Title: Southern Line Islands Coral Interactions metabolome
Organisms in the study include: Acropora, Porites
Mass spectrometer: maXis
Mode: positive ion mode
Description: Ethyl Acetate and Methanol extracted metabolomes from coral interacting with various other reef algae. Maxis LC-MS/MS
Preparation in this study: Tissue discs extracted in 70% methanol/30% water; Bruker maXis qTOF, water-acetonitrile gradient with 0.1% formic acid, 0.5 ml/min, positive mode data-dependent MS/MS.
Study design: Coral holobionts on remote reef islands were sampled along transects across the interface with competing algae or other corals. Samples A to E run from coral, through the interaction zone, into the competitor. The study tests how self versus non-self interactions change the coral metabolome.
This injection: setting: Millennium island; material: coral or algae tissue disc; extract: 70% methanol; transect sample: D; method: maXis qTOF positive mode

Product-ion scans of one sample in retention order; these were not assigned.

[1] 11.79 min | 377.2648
[375.237,100]
[375.167,32]
[318.224,24]
[251.124,23]
[221.109,23]
[207.133,25]
[195.113,28]
[175.027,24]
[137.122,27]
[122.094,23]

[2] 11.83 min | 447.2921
[447.288,100]
[445.360,21]
[445.327,17]
[445.278,21]
[445.251,16]
[387.226,5]
[354.243,5]
[261.149,7]
[193.080,8]
[107.972,6]

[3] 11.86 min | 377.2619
[375.234,100]
[291.152,35]
[275.176,36]
[275.126,43]
[249.121,35]
[237.102,36]
[203.106,43]
[175.026,40]
[149.130,39]
[139.073,37]

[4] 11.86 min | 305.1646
[305.161,100]
[303.178,29]
[290.159,34]
[263.115,26]
[259.133,34]
[250.111,38]
[235.172,37]
[195.033,33]
[193.078,47]
[191.106,27]

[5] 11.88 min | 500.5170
[500.519,100]
[498.378,17]
[445.338,19]
[443.346,16]
[315.173,18]
[239.157,15]
[239.124,21]
[226.950,92]
[158.964,80]
[121.105,15]

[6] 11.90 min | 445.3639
[445.361,100]
[443.348,29]
[443.313,48]
[429.303,26]
[385.271,33]
[341.203,31]
[317.202,32]
[226.959,24]
[175.030,35]
[173.016,24]

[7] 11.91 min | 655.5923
[653.576,73]
[653.404,100]
[597.453,60]
[585.324,58]
[557.541,44]
[380.232,45]
[361.279,48]
[226.951,42]
[221.111,86]
[122.088,67]

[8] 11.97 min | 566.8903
[565.376,15]
[564.596,10]
[564.380,26]
[563.379,21]
[520.580,18]
[283.316,13]
[268.295,13]
[226.950,100]
[195.099,10]
[158.962,57]

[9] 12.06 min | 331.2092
[331.210,100]
[329.128,9]
[287.134,10]
[241.271,8]
[185.112,8]
[183.076,8]
[178.016,9]
[160.107,10]
[134.033,10]
[91.052,8]

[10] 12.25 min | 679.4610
[679.463,100]
[677.406,29]
[676.518,24]
[664.456,32]
[663.455,35]
[607.389,40]
[551.323,41]
[546.548,23]
[270.977,20]
[226.952,41]

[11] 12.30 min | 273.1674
[273.168,100]
[239.879,24]
[212.140,34]
[136.109,8]
[116.067,52]

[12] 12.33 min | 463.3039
[463.299,100]
[461.355,18]
[461.278,17]
[460.390,9]
[407.187,9]
[311.214,9]
[307.146,9]
[287.060,9]
[226.949,10]
[181.028,9]

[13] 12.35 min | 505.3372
[505.334,100]
[503.408,19]
[503.365,22]
[503.311,18]
[502.518,10]
[489.289,10]
[445.368,10]
[437.225,8]
[237.105,8]
[193.083,11]

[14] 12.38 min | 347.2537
[329.181,58]
[291.160,58]
[273.164,100]
[270.216,67]
[195.096,61]
[163.079,59]
[162.137,57]
[148.108,68]
[146.092,59]
[107.963,58]

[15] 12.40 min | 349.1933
[347.252,73]
[347.203,81]
[290.142,47]
[289.156,57]
[289.099,51]
[277.833,48]
[264.165,46]
[228.121,51]
[177.087,100]
[78.070,44]

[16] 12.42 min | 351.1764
[349.184,100]
[305.206,42]
[291.123,43]
[277.108,47]
[247.127,46]
[194.086,46]
[193.142,56]
[193.081,50]
[165.047,52]
[99.082,56]

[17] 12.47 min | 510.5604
[510.557,100]
[508.579,82]
[508.330,14]
[507.321,16]
[492.549,14]
[443.239,9]
[283.320,11]
[282.311,14]
[256.259,13]
[255.284,10]

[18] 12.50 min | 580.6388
[495.578,26]
[493.551,32]
[492.548,47]
[284.289,29]
[283.310,30]
[282.311,100]
[256.266,30]
[254.284,46]
[242.927,24]
[226.948,26]

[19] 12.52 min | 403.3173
[403.317,100]
[401.296,42]
[401.259,45]
[401.220,44]
[347.259,60]
[346.160,40]
[331.213,46]
[230.102,44]
[181.087,40]
[162.134,40]

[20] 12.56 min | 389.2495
[389.250,100]
[387.236,8]
[380.073,7]
[343.182,7]
[331.190,9]
[277.147,12]
[175.072,7]
[149.025,8]
[137.092,7]
[107.082,7]

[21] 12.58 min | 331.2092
[331.205,100]
[329.190,18]
[306.198,12]
[275.163,15]
[273.168,16]
[263.118,13]
[207.870,15]
[205.031,15]
[191.070,13]
[179.101,13]

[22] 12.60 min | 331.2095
[331.207,100]
[329.191,14]
[277.167,10]
[274.114,9]
[247.117,10]
[239.166,10]
[206.115,15]
[198.122,11]
[169.962,11]
[103.969,10]

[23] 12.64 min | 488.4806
[486.360,62]
[443.346,65]
[419.317,65]
[401.338,88]
[277.180,100]
[263.154,80]
[226.950,72]
[223.091,75]
[216.924,73]
[148.981,64]

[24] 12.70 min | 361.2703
[361.268,81]
[346.122,29]
[344.158,32]
[303.189,32]
[303.118,30]
[235.101,29]
[231.057,34]
[183.061,33]
[167.067,33]
[158.961,100]

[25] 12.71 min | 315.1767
[315.178,100]
[256.253,40]
[204.098,47]
[180.982,40]
[179.102,47]
[160.103,48]
[151.106,42]
[135.103,60]
[133.100,48]
[107.049,60]

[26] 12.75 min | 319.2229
[319.226,78]
[317.188,83]
[317.145,100]
[289.166,81]
[276.111,83]
[263.160,88]
[241.121,76]
[143.079,74]
[136.080,83]
[122.099,86]

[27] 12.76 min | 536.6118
[536.614,100]
[534.339,35]
[533.429,31]
[495.261,44]
[389.297,29]
[362.233,38]
[333.201,29]
[282.308,62]
[254.282,45]
[226.946,28]

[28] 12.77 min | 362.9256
[361.269,100]
[361.229,57]
[303.152,12]
[301.099,13]
[259.021,11]
[247.092,12]
[226.951,28]
[158.962,69]
[123.037,17]
[90.975,11]

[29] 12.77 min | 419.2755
[419.271,100]
[417.301,31]
[417.269,25]
[417.241,31]
[417.187,13]
[361.270,17]
[361.198,19]
[351.204,17]
[293.141,12]
[137.063,13]

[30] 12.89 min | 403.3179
[401.298,67]
[401.241,100]
[377.173,53]
[357.246,52]
[345.193,46]
[331.203,61]
[315.129,47]
[233.114,81]
[209.071,44]
[191.075,45]

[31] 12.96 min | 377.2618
[375.240,100]
[375.198,45]
[359.251,25]
[319.151,27]
[279.153,24]
[268.183,24]
[249.190,25]
[193.082,48]
[189.062,28]
[159.113,23]

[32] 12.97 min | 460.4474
[460.452,100]
[428.236,81]
[389.250,79]
[357.142,81]
[303.179,87]
[279.199,79]
[250.184,90]
[229.859,87]
[173.053,86]
[107.043,86]

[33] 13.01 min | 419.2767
[419.274,100]
[417.299,14]
[417.230,18]
[371.254,13]
[361.236,10]
[324.656,10]
[293.130,15]
[277.139,11]
[174.794,10]
[72.022,9]

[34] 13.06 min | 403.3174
[403.313,79]
[401.303,100]
[401.232,50]
[333.193,43]
[239.138,42]
[237.111,44]
[229.116,43]
[211.073,50]
[158.966,49]
[152.079,50]

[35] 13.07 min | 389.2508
[389.248,100]
[387.229,23]
[387.200,20]
[331.189,13]
[331.161,8]
[294.852,8]
[265.113,10]
[202.059,8]
[178.985,16]
[149.018,8]

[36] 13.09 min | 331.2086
[331.207,100]
[329.198,11]
[315.173,13]
[303.153,14]
[274.145,14]
[261.106,12]
[243.193,12]
[241.151,13]
[240.268,11]
[111.081,10]

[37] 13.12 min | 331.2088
[331.204,100]
[329.194,16]
[329.155,13]
[323.274,19]
[263.163,13]
[263.127,29]
[250.113,16]
[173.021,12]
[119.089,14]
[115.075,16]

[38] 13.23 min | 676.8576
[674.496,44]
[673.518,42]
[640.810,42]
[610.362,43]
[547.432,45]
[521.711,50]
[227.983,58]
[226.946,100]
[186.123,42]
[145.091,64]

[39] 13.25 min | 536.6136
[536.610,100]
[422.856,19]
[376.848,19]
[354.873,19]
[319.116,21]
[284.928,19]
[282.902,20]
[232.928,30]
[179.157,19]
[108.952,19]

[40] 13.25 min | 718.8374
[461.262,31]
[433.216,31]
[432.376,36]
[383.055,32]
[344.319,41]
[335.225,34]
[328.171,34]
[272.935,36]
[226.951,100]
[158.972,32]

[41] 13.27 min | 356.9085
[354.281,46]
[325.835,50]
[284.303,56]
[282.899,51]
[220.931,100]
[216.943,52]
[209.137,44]
[184.189,50]
[140.065,46]
[139.002,44]

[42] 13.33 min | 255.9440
[227.965,42]
[225.077,50]
[194.947,46]
[169.908,45]
[158.928,100]
[141.927,54]
[140.916,72]
[112.925,41]
[109.079,44]
[94.008,46]

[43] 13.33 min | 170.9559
[152.958,38]
[147.008,34]
[134.938,43]
[130.963,37]
[128.102,40]
[118.935,35]
[117.070,49]
[116.933,100]
[113.978,40]
[90.919,46]

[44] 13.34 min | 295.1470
[241.889,19]
[233.930,19]
[231.149,23]
[219.039,19]
[206.916,19]
[161.025,19]
[158.928,100]
[143.988,23]
[96.993,21]
[95.920,18]

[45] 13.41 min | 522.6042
[522.597,100]
[420.910,50]
[402.820,39]
[390.886,38]
[375.246,37]
[365.148,36]
[321.199,51]
[281.174,46]
[241.907,41]
[150.965,36]

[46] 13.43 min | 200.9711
[158.965,89]
[153.973,47]
[140.958,100]
[139.949,44]
[139.905,43]
[124.952,45]
[122.947,70]
[106.993,51]
[101.949,53]
[98.971,43]

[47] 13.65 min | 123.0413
[115.009,74]
[108.077,100]
[107.072,76]

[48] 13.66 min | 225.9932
[182.906,43]
[174.982,100]
[160.908,55]
[156.973,72]
[155.973,44]
[138.963,67]
[122.969,43]
[120.958,48]
[100.932,41]
[95.083,44]

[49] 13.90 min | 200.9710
[177.925,47]
[176.980,100]
[174.984,48]
[158.966,79]
[154.955,58]
[144.921,60]
[139.962,45]
[122.944,88]
[121.953,86]
[96.942,57]

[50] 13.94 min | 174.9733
[174.971,72]
[158.968,49]
[156.960,100]
[138.956,46]
[133.076,48]
[131.006,38]
[122.949,38]
[120.954,33]
[101.963,56]
[90.980,40]

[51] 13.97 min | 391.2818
[324.199,28]
[294.874,29]
[289.882,30]
[282.896,32]
[279.149,35]
[273.861,35]
[195.912,32]
[166.084,31]
[149.023,100]
[119.085,29]

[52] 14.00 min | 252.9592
[234.948,100]
[198.928,38]
[183.903,52]
[167.911,39]
[165.897,32]
[152.992,33]
[151.916,34]
[140.917,36]
[137.094,44]
[127.962,41]
